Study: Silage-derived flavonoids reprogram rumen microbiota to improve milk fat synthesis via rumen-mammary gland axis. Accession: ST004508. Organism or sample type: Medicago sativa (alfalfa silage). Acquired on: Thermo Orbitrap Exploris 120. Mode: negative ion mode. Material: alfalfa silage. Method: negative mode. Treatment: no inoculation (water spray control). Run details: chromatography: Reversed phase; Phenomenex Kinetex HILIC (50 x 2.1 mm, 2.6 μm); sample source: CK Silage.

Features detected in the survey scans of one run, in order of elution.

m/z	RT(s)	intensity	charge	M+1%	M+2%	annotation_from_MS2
307.1905	241	7.1e7	1	20	-	C18H27O4-
229.1436	241	2.0e7	1	13	-
289.1799	241	1.9e7	1	20	-	C18H25O3-
663.3731	242	2.9e7	1	39	-	C36H55O11-
536.2540	242	9.6e6	2	57	-
331.1827	242	8.2e6	2	42	-
315.1590	242	1.4e7	1	19	-
313.2374	243	3.2e7	1	20	3	C18H33O4-
89.0241	244	6.8e7	-	-	-	C3H5O3-
281.0446	244	3.2e7	1	18	2	C16H9O5-
469.2246	245	1.2e7	2	56	-
89.0241	245	6.5e7	-	-	-	C3H5O3-
440.3003	245	1.1e7	1	25	-	C24H42NO6-
679.4404	245	5.8e7	1	42	10	C38H63O10-
655.3964	245	2.2e7	1	38	32
682.4153	245	1.2e7	1	40	9
649.3936	246	2.4e7	1	38	-	C36H57O10-
651.4091	246	1.5e7	1	36	-	C36H59O10-
484.2298	247	3.6e7	2	53	-
487.3413	247	2.4e7	1	36	-
239.1280	248	1.3e7	1	14	-	C13H19O4-
415.2686	248	2.7e7	1	23	4
305.1748	248	1.2e7	1	21	-	C18H25O4-
396.1956	248	1.0e7	2	41	-
647.3780	249	1.1e7	1	40	-
653.4245	250	1.0e8	1	41	10
315.2527	250	1.9e7	1	19	-
549.3781	250	1.2e7	1	33	-
143.1071	250	1.1e7	1	9	-
591.3884	250	8.5e6	1	39	9
411.2008	250	3.3e7	2	48	-
531.3672	250	1.1e7	1	34	7	C32H51O6-
345.1824	250	2.8e7	1	22	31
293.1748	250	2.2e7	1	19	-
823.4093	251	2.0e7	1	46	14
309.2058	251	4.7e8	1	20	-
297.0394	251	3.5e7	1	15	2
291.1954	251	1.4e7	1	18	-
251.1643	251	9.0e6	1	19	-
1043.5024	251	8.2e6	1	53	20	C51H79O22-
